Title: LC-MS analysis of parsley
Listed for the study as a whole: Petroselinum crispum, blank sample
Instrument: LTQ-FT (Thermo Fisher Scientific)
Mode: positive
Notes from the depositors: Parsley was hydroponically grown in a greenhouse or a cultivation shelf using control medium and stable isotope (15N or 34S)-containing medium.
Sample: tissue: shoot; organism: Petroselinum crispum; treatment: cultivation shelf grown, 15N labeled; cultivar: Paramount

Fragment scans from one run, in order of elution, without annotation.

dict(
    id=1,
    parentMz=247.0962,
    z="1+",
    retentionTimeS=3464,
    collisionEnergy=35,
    mzs=np.array([174.9926, 229.0698]),
    intensities=np.array([333, 1000])
)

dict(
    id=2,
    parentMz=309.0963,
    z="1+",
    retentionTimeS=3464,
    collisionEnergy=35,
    mzs=np.array([127.0152, 137.1106, 146.9816, 165.0770, 203.1725, 205.1620, 213.1599, 219.0947, 231.0296, 235.1620, 236.9866, 245.1317, 249.0172, 251.1937, 263.1166, 265.0070, 267.1339, 273.1716, 280.7162, 281.3165, 290.3021, 291.2095]),
    intensities=np.array([33, 30, 1000, 81, 34, 22, 64, 24, 24, 30, 38, 24, 30, 22, 61, 37, 41, 90, 36, 49, 219, 632])
)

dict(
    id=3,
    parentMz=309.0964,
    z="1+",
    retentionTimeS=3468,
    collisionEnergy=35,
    mzs=np.array([126.9815, 147.0315, 165.0729, 203.0190, 205.2172, 206.2126, 213.1942, 249.0401, 263.1502, 265.2590, 273.1350, 281.3074, 290.3394, 291.1367]),
    intensities=np.array([27, 1000, 53, 34, 30, 23, 51, 24, 39, 24, 39, 43, 79, 423])
)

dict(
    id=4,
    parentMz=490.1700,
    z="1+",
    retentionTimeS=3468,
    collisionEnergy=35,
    mzs=np.array([259.2745, 283.3102, 284.8183, 359.8474, 373.7498, 384.8004, 420.1813, 428.3694, 429.3420, 443.3434, 445.4577, 446.4147, 454.6739, 460.4688, 462.4883, 465.4860, 468.7846, 471.3782, 472.2929, 473.2154, 474.2277, 481.7809]),
    intensities=np.array([119, 146, 118, 111, 94, 84, 106, 92, 201, 210, 173, 137, 129, 123, 91, 201, 210, 1000, 453, 246, 187, 135])
)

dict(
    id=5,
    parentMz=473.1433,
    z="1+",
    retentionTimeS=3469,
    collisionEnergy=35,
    mzs=np.array([147.0407, 249.1332, 271.1849, 309.1528, 351.0461, 355.1678, 357.1721, 376.2085, 384.2272, 412.6608, 413.3247, 415.2022, 426.5176, 427.4028, 428.1965, 429.6713, 432.0362, 436.0911, 437.3272, 455.0886, 456.0789, 463.3184]),
    intensities=np.array([211, 39, 63, 207, 66, 53, 43, 61, 43, 67, 63, 51, 40, 56, 50, 151, 63, 95, 196, 1000, 96, 43])
)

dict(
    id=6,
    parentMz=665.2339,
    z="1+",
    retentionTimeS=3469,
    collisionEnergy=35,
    mzs=np.array([614.5563, 615.3071, 621.4169, 632.3533, 633.2849, 646.5131, 647.2925]),
    intensities=np.array([27, 353, 23, 164, 1000, 156, 918])
)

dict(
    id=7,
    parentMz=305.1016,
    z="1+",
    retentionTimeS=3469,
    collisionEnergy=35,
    mzs=np.array([203.0205]),
    intensities=np.array([1000])
)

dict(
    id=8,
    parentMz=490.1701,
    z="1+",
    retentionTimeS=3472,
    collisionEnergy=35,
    mzs=np.array([316.8219, 336.3577, 343.1931, 358.2596, 385.3282, 397.6783, 400.2171, 402.2148, 423.3859, 427.3955, 443.8078, 444.4620, 445.2652, 447.3275, 453.1719, 454.2360, 462.0418, 468.2179, 471.4120, 472.3771, 473.4378, 480.8914]),
    intensities=np.array([161, 87, 76, 96, 149, 81, 98, 132, 90, 100, 150, 143, 115, 344, 168, 196, 138, 150, 1000, 643, 132, 85])
)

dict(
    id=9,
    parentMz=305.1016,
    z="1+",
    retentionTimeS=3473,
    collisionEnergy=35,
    mzs=np.array([203.0097]),
    intensities=np.array([1000])
)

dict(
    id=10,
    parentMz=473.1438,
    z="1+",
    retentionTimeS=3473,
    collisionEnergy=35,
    mzs=np.array([147.0046, 247.1016, 255.0407, 309.2237, 310.3295, 315.3264, 331.1441, 347.1159, 355.2265, 387.0991, 402.1819, 427.2396, 429.5251, 431.7060, 433.8137, 435.7448, 437.2672, 440.1586, 441.1649, 445.4873, 451.1557, 455.3059]),
    intensities=np.array([479, 88, 65, 439, 90, 61, 61, 60, 61, 88, 68, 236, 77, 110, 60, 89, 123, 87, 167, 145, 86, 1000])
)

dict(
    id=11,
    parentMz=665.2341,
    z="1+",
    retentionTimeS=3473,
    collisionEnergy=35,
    mzs=np.array([614.3743, 615.2900, 621.3799, 632.6808, 633.3851, 647.1512]),
    intensities=np.array([34, 382, 26, 329, 812, 1000])
)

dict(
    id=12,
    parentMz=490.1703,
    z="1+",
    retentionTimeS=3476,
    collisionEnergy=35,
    mzs=np.array([242.0289, 307.2130, 339.1208, 350.2651, 360.7746, 376.9370, 384.2690, 432.3709, 443.2388, 445.4641, 447.2304, 453.3755, 454.1512, 455.1660, 457.3258, 459.1799, 461.0690, 462.4383, 471.2506, 472.3426, 473.0919, 481.4875]),
    intensities=np.array([132, 143, 269, 155, 128, 117, 128, 144, 264, 152, 158, 160, 219, 201, 176, 344, 334, 190, 1000, 987, 126, 164])
)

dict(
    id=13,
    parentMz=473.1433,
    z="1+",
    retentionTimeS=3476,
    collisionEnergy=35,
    mzs=np.array([147.0814, 177.0851, 225.0078, 247.0805, 271.0957, 307.3110, 309.0179, 391.4146, 401.4079, 409.3737, 413.1761, 419.6852, 427.4173, 431.7034, 437.1929, 440.8003, 442.0498, 445.4706, 454.3389, 455.2249, 458.2848, 464.3171]),
    intensities=np.array([216, 169, 103, 136, 71, 87, 657, 99, 69, 70, 98, 78, 108, 75, 146, 111, 107, 93, 541, 1000, 141, 71])
)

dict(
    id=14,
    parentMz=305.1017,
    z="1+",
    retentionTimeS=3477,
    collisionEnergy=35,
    mzs=np.array([203.0090]),
    intensities=np.array([1000])
)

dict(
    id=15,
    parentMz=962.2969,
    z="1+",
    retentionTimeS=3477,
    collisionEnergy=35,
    mzs=np.array([271.1180, 342.3807, 465.1882, 501.4725, 519.2183, 603.4215, 613.6296, 654.9612, 659.7393, 663.5618, 745.4109, 764.5720, 798.1368, 799.1971, 813.4443, 827.3338, 829.3434, 835.1186, 925.5802, 934.4056, 943.3196, 944.3806]),
    intensities=np.array([207, 66, 55, 64, 1000, 57, 59, 55, 58, 76, 64, 154, 81, 224, 84, 87, 57, 90, 103, 110, 371, 95])
)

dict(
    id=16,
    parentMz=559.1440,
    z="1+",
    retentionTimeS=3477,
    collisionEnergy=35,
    mzs=np.array([283.1895, 301.1015, 372.3535, 377.3497, 379.1949, 395.2441, 397.3168, 420.2178, 430.7040, 433.1132, 484.3965, 513.1884, 515.3395, 515.9416, 522.4703, 523.3929, 527.0233, 540.5418, 541.3227, 545.2349, 549.6178, 550.2382]),
    intensities=np.array([84, 94, 80, 86, 271, 160, 86, 101, 81, 145, 109, 162, 156, 102, 196, 186, 137, 428, 1000, 110, 117, 94])
)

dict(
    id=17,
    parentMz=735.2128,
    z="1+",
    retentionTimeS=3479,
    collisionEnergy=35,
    mzs=np.array([271.0793, 433.2286, 475.1962, 487.3069, 519.1624, 649.2136, 717.3958]),
    intensities=np.array([1000, 42, 37, 49, 593, 67, 34])
)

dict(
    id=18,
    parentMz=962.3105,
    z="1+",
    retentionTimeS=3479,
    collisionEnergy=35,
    mzs=np.array([271.0693, 433.1011, 517.3773, 519.2361, 521.5507, 545.4691, 593.9248, 595.4399, 664.9284, 677.6303, 702.1943, 713.5475, 798.3600, 801.3397, 851.7546, 917.2612, 917.9694, 925.6086, 930.3088, 933.3481, 943.4451, 944.5388]),
    intensities=np.array([148, 245, 89, 1000, 138, 73, 84, 128, 143, 87, 75, 64, 175, 100, 185, 149, 166, 177, 704, 65, 815, 267])
)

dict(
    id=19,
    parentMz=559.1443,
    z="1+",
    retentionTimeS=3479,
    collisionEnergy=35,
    mzs=np.array([235.0180, 255.1477, 293.2978, 370.8766, 379.1443, 388.6838, 393.9253, 394.8748, 439.3095, 453.1760, 456.3160, 459.5247, 497.3305, 499.3058, 508.9802, 513.4472, 514.4832, 515.3557, 531.3916, 540.5305, 541.3058, 542.3338]),
    intensities=np.array([82, 121, 152, 77, 165, 89, 89, 273, 67, 73, 66, 68, 126, 102, 94, 267, 132, 88, 83, 164, 1000, 70])
)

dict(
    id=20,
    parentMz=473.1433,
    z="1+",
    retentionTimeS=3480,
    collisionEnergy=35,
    mzs=np.array([226.0588, 431.1871, 455.3698, 456.3283]),
    intensities=np.array([1000, 87, 71, 32])
)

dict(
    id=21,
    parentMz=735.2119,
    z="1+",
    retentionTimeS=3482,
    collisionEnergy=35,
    mzs=np.array([271.0887, 313.2311, 433.1174, 475.1644, 487.2692, 519.1296, 649.2050]),
    intensities=np.array([1000, 21, 55, 32, 33, 574, 96])
)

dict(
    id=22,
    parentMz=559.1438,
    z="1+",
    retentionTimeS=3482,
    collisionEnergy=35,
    mzs=np.array([271.2202, 273.3105, 293.1523, 310.9708, 363.1875, 393.4729, 394.4849, 395.1909, 424.3958, 435.3864, 436.9587, 473.1876, 481.4688, 511.9677, 515.3932, 523.2897, 528.2373, 540.4911, 541.3394, 543.2422, 544.4573, 550.4910]),
    intensities=np.array([53, 60, 57, 148, 62, 116, 132, 431, 139, 102, 145, 70, 97, 69, 253, 252, 143, 565, 1000, 90, 58, 62])
)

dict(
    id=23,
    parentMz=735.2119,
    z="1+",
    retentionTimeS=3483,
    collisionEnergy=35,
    mzs=np.array([271.0719, 272.0859, 313.0713, 433.0961, 475.2078, 487.2217, 519.1550, 520.1581, 649.1746, 650.2194]),
    intensities=np.array([1000, 133, 20, 46, 35, 48, 564, 120, 84, 23])
)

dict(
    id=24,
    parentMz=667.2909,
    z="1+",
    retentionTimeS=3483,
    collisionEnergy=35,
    mzs=np.array([403.2369, 451.3131, 477.3589, 494.3916, 495.1354, 509.1483, 591.2674, 599.2390, 607.2872, 616.3365, 617.2501, 630.7452, 631.3766, 634.4433, 635.3156, 648.3241, 649.4359]),
    intensities=np.array([50, 134, 92, 25, 83, 208, 60, 64, 32, 27, 168, 29, 66, 264, 1000, 49, 61])
)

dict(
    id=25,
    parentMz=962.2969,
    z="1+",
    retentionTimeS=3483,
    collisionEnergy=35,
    mzs=np.array([271.2275, 327.2853, 363.2426, 519.2261, 520.2944, 643.7447, 667.4203, 694.9102, 754.8917, 781.6760, 799.7697, 805.1492, 809.7855, 811.9525, 882.7470, 903.4560, 925.0508, 925.7326, 926.4399, 929.4241, 943.7374, 944.7394]),
    intensities=np.array([112, 93, 116, 1000, 96, 76, 113, 65, 64, 64, 182, 129, 119, 87, 278, 73, 71, 179, 68, 154, 492, 78])
)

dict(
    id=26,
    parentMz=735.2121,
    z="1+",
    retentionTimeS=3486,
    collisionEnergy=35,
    mzs=np.array([271.0676, 433.1801, 475.2320, 487.2906, 501.1901, 519.1437, 649.1488, 717.2294]),
    intensities=np.array([1000, 58, 33, 47, 25, 611, 76, 24])
)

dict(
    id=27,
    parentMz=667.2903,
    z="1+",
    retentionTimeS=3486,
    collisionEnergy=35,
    mzs=np.array([403.1191, 450.3671, 451.2992, 477.2001, 494.4813, 495.1067, 508.6170, 509.2578, 591.1921, 599.4882, 607.4033, 616.3651, 617.3607, 631.3399, 634.2637, 635.2835, 648.3134, 649.2429]),
    intensities=np.array([37, 20, 113, 91, 22, 63, 38, 166, 57, 25, 28, 28, 124, 61, 131, 1000, 25, 48])
)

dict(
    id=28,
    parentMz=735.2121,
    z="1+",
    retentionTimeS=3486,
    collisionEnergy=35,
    mzs=np.array([271.0907, 272.1666, 433.1415, 475.1630, 487.2628, 519.1733, 520.2966, 649.1435, 650.1649]),
    intensities=np.array([1000, 102, 44, 33, 46, 557, 87, 73, 22])
)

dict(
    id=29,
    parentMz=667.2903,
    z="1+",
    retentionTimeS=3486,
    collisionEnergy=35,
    mzs=np.array([403.1791, 451.2742, 452.3103, 477.1895, 478.2672, 495.0842, 496.1420, 509.2059, 510.2662, 591.3772, 599.3085, 607.2886, 617.2639, 618.3998, 631.2516, 632.3208, 635.2422, 636.2993, 649.2212]),
    intensities=np.array([34, 114, 31, 74, 26, 97, 22, 203, 56, 38, 40, 28, 127, 58, 87, 29, 1000, 372, 47])
)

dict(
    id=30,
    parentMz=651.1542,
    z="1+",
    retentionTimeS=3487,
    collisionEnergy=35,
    mzs=np.array([271.0862, 403.2117, 433.1616, 475.2358, 519.1758, 565.1923, 632.3091, 633.3212]),
    intensities=np.array([1000, 20, 57, 39, 617, 49, 24, 29])
)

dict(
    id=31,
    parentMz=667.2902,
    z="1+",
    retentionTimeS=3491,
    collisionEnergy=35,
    mzs=np.array([403.2905, 451.1602, 477.2289, 495.1434, 509.0936, 591.4409, 599.4402, 607.3427, 616.5266, 617.3015, 631.2651, 635.1861, 649.2964]),
    intensities=np.array([43, 119, 72, 65, 169, 36, 39, 26, 20, 114, 66, 1000, 23])
)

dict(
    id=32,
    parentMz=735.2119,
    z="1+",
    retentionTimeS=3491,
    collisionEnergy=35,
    mzs=np.array([271.0611, 272.0666, 433.1359, 475.1820, 487.2394, 519.1693, 520.1520, 649.0748, 650.1855]),
    intensities=np.array([1000, 233, 44, 35, 52, 586, 195, 73, 35])
)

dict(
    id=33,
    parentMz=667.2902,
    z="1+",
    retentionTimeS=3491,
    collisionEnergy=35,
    mzs=np.array([403.2915, 451.2703, 452.3286, 477.2133, 478.2174, 495.0883, 509.1971, 510.2415, 591.2719, 599.3482, 607.2999, 617.2940, 618.3362, 631.2417, 632.3455, 635.2633, 636.3279, 649.2206]),
    intensities=np.array([40, 118, 25, 59, 20, 97, 171, 48, 47, 41, 30, 122, 34, 75, 21, 1000, 260, 36])
)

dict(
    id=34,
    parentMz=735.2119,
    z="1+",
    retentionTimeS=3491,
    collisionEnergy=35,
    mzs=np.array([271.0837, 272.0646, 273.0672, 433.1047, 434.1863, 435.1862, 475.1509, 476.1890, 487.3675, 488.3042, 489.3060, 519.2046, 520.1592, 521.1761, 650.0090, 651.2486, 718.2376, 719.2048]),
    intensities=np.array([1000, 736, 213, 31, 38, 22, 24, 34, 35, 56, 28, 280, 566, 298, 95, 66, 26, 24])
)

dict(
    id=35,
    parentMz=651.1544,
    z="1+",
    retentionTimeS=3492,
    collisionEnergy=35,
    mzs=np.array([271.0958, 433.0452, 475.1546, 519.1354, 565.2004, 606.5137, 632.3649, 633.2496]),
    intensities=np.array([1000, 46, 36, 564, 45, 21, 26, 22])
)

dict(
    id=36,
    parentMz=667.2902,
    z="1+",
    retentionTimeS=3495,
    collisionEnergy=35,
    mzs=np.array([403.2287, 451.3057, 452.2557, 477.2471, 478.3047, 495.1239, 496.1915, 509.2310, 510.2479, 591.2715, 599.2606, 607.2175, 617.2689, 618.3470, 631.2510, 632.3032, 635.2766, 636.3854, 649.2139]),
    intensities=np.array([38, 109, 39, 70, 27, 111, 29, 184, 47, 46, 45, 30, 115, 47, 79, 33, 1000, 360, 34])
)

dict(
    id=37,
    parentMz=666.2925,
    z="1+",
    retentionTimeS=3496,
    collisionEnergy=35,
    mzs=np.array([402.2616, 450.2463, 451.1425, 476.1522, 477.2574, 493.5690, 494.1902, 507.4240, 508.2426, 509.2843, 510.2840, 528.1491, 574.3726, 590.3023, 598.3254, 606.2769, 616.2728, 630.2004, 633.6816, 634.3405, 647.4113, 648.3493]),
    intensities=np.array([21, 86, 37, 67, 38, 28, 63, 69, 194, 154, 53, 24, 25, 35, 61, 39, 186, 101, 180, 1000, 36, 83])
)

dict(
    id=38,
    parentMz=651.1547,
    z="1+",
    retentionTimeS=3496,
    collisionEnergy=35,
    mzs=np.array([271.0453, 403.1608, 433.1257, 475.2251, 519.1330, 565.2049, 632.3051, 633.2383]),
    intensities=np.array([1000, 20, 53, 23, 606, 58, 29, 24])
)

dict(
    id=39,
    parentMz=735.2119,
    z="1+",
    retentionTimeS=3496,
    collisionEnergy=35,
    mzs=np.array([271.0699, 272.0936, 273.2117, 433.0864, 434.1104, 475.0992, 476.2178, 487.2238, 488.2203, 502.1953, 519.1985, 520.1954, 521.2186, 650.2198, 651.2285, 692.2177, 718.1726]),
    intensities=np.array([1000, 771, 117, 31, 46, 29, 29, 21, 62, 24, 290, 608, 167, 116, 41, 25, 34])
)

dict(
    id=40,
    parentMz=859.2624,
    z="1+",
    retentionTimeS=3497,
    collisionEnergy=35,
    mzs=np.array([271.0294, 272.1881, 313.1961, 433.1028, 475.2933, 501.1688, 519.1525, 520.2579, 611.3570, 840.3522, 841.3238]),
    intensities=np.array([686, 20, 29, 88, 27, 21, 1000, 47, 68, 22, 27])
)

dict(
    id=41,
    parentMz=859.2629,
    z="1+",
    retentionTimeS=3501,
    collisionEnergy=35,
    mzs=np.array([271.0764, 272.0907, 313.1664, 433.1798, 519.1639, 520.2599, 593.1628, 611.2739, 841.2396]),
    intensities=np.array([706, 25, 21, 98, 1000, 44, 22, 89, 20])
)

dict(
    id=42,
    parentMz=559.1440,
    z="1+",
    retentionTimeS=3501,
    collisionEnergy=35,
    mzs=np.array([231.1330, 232.9408, 277.1038, 304.3552, 322.2390, 342.9160, 363.1857, 376.3605, 379.1204, 389.2527, 397.4039, 418.2183, 438.4172, 489.1549, 515.3443, 516.6746, 523.6415, 528.4194, 537.4717, 541.2917, 542.3773, 551.3973]),
    intensities=np.array([80, 76, 157, 118, 88, 76, 108, 82, 89, 117, 137, 75, 84, 75, 164, 141, 90, 175, 333, 859, 1000, 134])
)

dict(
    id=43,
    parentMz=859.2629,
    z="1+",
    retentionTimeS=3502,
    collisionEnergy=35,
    mzs=np.array([271.0837, 272.1061, 313.0702, 433.1758, 475.3002, 519.1799, 520.2875, 611.3183, 612.3758, 841.2117]),
    intensities=np.array([620, 48, 31, 65, 27, 1000, 123, 67, 21, 20])
)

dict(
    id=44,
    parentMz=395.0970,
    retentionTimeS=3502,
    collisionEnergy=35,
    mzs=np.array([119.0470, 127.0194, 146.9505, 165.0361, 231.0878, 291.1044, 377.2879]),
    intensities=np.array([47, 30, 1000, 50, 92, 113, 146])
)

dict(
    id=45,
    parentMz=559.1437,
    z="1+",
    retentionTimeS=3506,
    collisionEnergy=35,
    mzs=np.array([301.1857, 303.0155, 366.0635, 387.3343, 394.7214, 395.4017, 398.8253, 448.9835, 459.6557, 509.4929, 514.1281, 515.4315, 517.0359, 520.2733, 523.4099, 527.2076, 529.2527, 540.5897, 541.3340, 542.3878, 543.3259, 550.1882]),
    intensities=np.array([135, 125, 199, 160, 518, 200, 124, 218, 153, 282, 217, 502, 151, 194, 360, 171, 144, 858, 1000, 385, 193, 195])
)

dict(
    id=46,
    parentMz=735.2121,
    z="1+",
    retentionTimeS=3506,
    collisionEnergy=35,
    mzs=np.array([271.0721, 433.0201, 475.2102, 487.1617, 501.2100, 519.2017, 649.1920, 717.2509]),
    intensities=np.array([1000, 39, 33, 47, 21, 481, 80, 29])
)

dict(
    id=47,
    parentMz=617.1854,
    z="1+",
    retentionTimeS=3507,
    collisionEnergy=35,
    mzs=np.array([332.1517, 389.4112, 452.4446, 454.9258, 457.4429, 458.8856, 467.0038, 479.3578, 493.3741, 497.2503, 508.7344, 545.3514, 571.7714, 572.5408, 573.5201, 584.3107, 585.3953, 587.9351, 598.4727, 599.5324, 600.9318, 607.2551]),
    intensities=np.array([129, 124, 119, 121, 113, 101, 135, 151, 101, 226, 116, 128, 214, 114, 454, 235, 291, 114, 533, 1000, 114, 152])
)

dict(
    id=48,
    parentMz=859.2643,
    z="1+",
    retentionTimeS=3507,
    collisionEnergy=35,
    mzs=np.array([271.0581, 272.1266, 313.1714, 433.1858, 475.2427, 501.2615, 519.1925, 520.2530, 611.2704, 727.1932, 840.2127, 841.3436]),
    intensities=np.array([775, 54, 31, 86, 25, 25, 1000, 126, 81, 24, 25, 51])
)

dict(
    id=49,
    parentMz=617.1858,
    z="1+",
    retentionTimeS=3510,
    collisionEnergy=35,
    mzs=np.array([260.2365, 306.7497, 341.3044, 384.2686, 425.3981, 455.1462, 478.2181, 479.3105, 530.5499, 554.4619, 556.8164, 557.5260, 571.2830, 572.3373, 573.4309, 581.4165, 584.9717, 587.1188, 589.4255, 598.3499, 599.4442, 601.2696]),
    intensities=np.array([64, 54, 59, 72, 52, 139, 119, 86, 71, 66, 56, 53, 76, 221, 361, 109, 178, 61, 87, 437, 1000, 115])
)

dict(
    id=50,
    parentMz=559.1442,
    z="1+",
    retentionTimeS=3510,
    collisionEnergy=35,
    mzs=np.array([283.3025, 355.1074, 358.8385, 365.1528, 377.1465, 395.0732, 425.3698, 436.2548, 441.9611, 477.4457, 491.9506, 497.5693, 499.0600, 513.0168, 514.1439, 515.4928, 523.4086, 531.4108, 540.3183, 541.3005, 542.3557, 543.3914]),
    intensities=np.array([77, 100, 101, 96, 123, 281, 72, 85, 117, 101, 103, 116, 77, 115, 105, 209, 133, 74, 296, 1000, 102, 77])
)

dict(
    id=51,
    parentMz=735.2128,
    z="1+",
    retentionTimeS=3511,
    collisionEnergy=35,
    mzs=np.array([271.0379, 433.2228, 475.2461, 487.1964, 519.2418, 649.2026, 717.2426]),
    intensities=np.array([1000, 44, 34, 50, 542, 78, 40])
)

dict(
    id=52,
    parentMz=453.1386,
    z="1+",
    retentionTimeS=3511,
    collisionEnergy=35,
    mzs=np.array([144.9003, 146.9646, 165.0689, 169.0665, 187.0750, 204.9825, 231.1511, 253.0450, 255.1112, 271.0263, 273.1350, 289.0125, 291.0602, 309.0652, 313.2419, 331.1865, 349.2448, 351.1877, 409.3105, 417.3562, 425.2520, 435.2863]),
    intensities=np.array([26, 1000, 57, 44, 57, 54, 130, 42, 101, 200, 50, 150, 251, 190, 85, 50, 47, 373, 33, 40, 31, 430])
)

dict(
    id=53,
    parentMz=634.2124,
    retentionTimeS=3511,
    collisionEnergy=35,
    mzs=np.array([269.1359, 271.0521, 326.8022, 409.3301, 550.3578, 556.4096, 563.9778, 571.4375, 572.2565, 588.6891, 589.4299, 590.3511, 592.7886, 601.4310, 602.3605, 605.4368, 609.3354, 615.3968, 616.4120, 617.3834, 618.2314, 625.0236]),
    intensities=np.array([91, 84, 88, 388, 94, 154, 314, 117, 236, 284, 467, 188, 118, 358, 362, 102, 756, 1000, 550, 104, 820, 168])
)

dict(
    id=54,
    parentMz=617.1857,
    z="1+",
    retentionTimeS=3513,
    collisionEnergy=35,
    mzs=np.array([311.0122, 427.4626, 451.0147, 466.2843, 477.2277, 478.1470, 479.3314, 493.4058, 543.6912, 547.3961, 553.1410, 572.5844, 573.4086, 581.1846, 585.4993, 588.3415, 589.4703, 593.8102, 598.3687, 599.3907, 602.1481, 607.7815]),
    intensities=np.array([86, 81, 103, 126, 83, 282, 167, 173, 77, 76, 80, 250, 206, 89, 210, 247, 124, 74, 877, 1000, 83, 153])
)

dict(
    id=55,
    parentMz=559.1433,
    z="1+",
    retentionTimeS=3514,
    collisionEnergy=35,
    mzs=np.array([231.2234, 287.2056, 290.2221, 361.1061, 365.2430, 395.1852, 425.1372, 437.2108, 458.1597, 464.3480, 477.9218, 485.2979, 487.3162, 495.4644, 496.3085, 507.2642, 512.4651, 514.3693, 515.4709, 523.4245, 540.1468, 541.1539]),
    intensities=np.array([145, 101, 84, 75, 82, 93, 88, 115, 84, 146, 142, 101, 114, 113, 182, 93, 140, 117, 311, 217, 353, 1000])
)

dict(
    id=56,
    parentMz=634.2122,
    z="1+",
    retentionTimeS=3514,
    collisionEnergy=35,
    mzs=np.array([289.1812, 409.3218, 452.6671, 477.7012, 489.6807, 555.7794, 556.4631, 560.0163, 561.2801, 563.5885, 564.4111, 571.6250, 572.3277, 589.3786, 590.2039, 601.2709, 602.2998, 609.3175, 615.2997, 616.4205, 618.1580, 624.8268]),
    intensities=np.array([71, 182, 138, 58, 80, 55, 120, 96, 109, 168, 222, 168, 361, 246, 181, 285, 462, 989, 579, 592, 1000, 141])
)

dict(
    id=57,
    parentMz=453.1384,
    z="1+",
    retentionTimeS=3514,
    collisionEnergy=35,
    mzs=np.array([146.9263, 165.1111, 168.9231, 186.8168, 204.7972, 209.0767, 231.2201, 233.1455, 252.9236, 255.0781, 270.9883, 273.0176, 289.0409, 291.1916, 309.0540, 313.2781, 351.1528, 409.3112, 416.7443, 417.4760, 434.4740, 435.1930]),
    intensities=np.array([1000, 60, 38, 82, 37, 31, 88, 36, 74, 133, 188, 34, 165, 226, 173, 46, 419, 34, 42, 33, 112, 305])
)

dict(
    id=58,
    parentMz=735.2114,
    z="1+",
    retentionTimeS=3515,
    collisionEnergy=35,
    mzs=np.array([271.0798, 433.1404, 475.1381, 487.3007, 519.2559, 649.3260, 717.3735]),
    intensities=np.array([1000, 67, 31, 42, 612, 74, 39])
)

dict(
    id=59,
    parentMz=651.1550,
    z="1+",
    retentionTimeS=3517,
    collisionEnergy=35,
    mzs=np.array([271.1011, 403.2628, 433.1807, 475.2657, 519.1694, 565.1985, 633.3404]),
    intensities=np.array([1000, 21, 47, 31, 587, 57, 25])
)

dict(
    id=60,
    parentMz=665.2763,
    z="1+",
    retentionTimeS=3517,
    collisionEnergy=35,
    mzs=np.array([271.0883, 272.0875, 332.3022, 394.6813, 434.1511, 503.2529, 509.2958, 511.1005, 541.2816, 577.3813, 589.0989, 602.6689, 607.5098, 615.3037, 621.0325, 632.4492, 633.3635, 646.5401, 647.3784, 648.6080, 651.6094, 655.9050]),
    intensities=np.array([89, 64, 49, 28, 30, 45, 110, 61, 97, 29, 29, 51, 31, 189, 82, 124, 343, 235, 1000, 36, 33, 26])
)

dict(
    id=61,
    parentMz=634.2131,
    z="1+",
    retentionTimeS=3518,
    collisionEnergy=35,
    mzs=np.array([271.0902, 289.1484, 409.3862, 452.5308, 477.2465, 548.4908, 555.7990, 556.4280, 563.6940, 564.3455, 571.9016, 572.5167, 589.4203, 593.2734, 601.2826, 602.4662, 608.4116, 609.2779, 615.3884, 616.4228, 618.1790, 625.1759]),
    intensities=np.array([82, 44, 103, 68, 52, 49, 69, 122, 61, 56, 127, 184, 162, 68, 278, 305, 78, 494, 412, 300, 1000, 109])
)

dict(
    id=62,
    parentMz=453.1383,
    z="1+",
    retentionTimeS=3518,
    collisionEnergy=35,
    mzs=np.array([144.8508, 146.9766, 165.0629, 168.9449, 186.9931, 204.8387, 231.1815, 233.0771, 234.8176, 252.9329, 255.1566, 270.9915, 273.1725, 289.0370, 291.2035, 309.2476, 313.2791, 349.3246, 351.1892, 408.2582, 417.1551, 435.1059]),
    intensities=np.array([58, 1000, 48, 62, 56, 36, 128, 62, 43, 64, 134, 200, 46, 203, 205, 178, 60, 36, 403, 37, 78, 514])
)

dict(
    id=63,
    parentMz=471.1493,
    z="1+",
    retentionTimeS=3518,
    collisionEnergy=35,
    mzs=np.array([205.0285, 261.1483, 271.0589, 289.2473, 349.3241, 367.1716, 390.3692, 407.0604, 409.1987, 425.0965, 426.3277, 427.3497, 429.4366, 430.1160, 434.0694, 434.9927, 440.4161, 448.6968, 452.4155, 453.2010, 461.5295, 462.4483]),
    intensities=np.array([61, 58, 118, 86, 73, 62, 79, 78, 62, 65, 97, 79, 78, 77, 77, 236, 181, 83, 439, 1000, 220, 101])
)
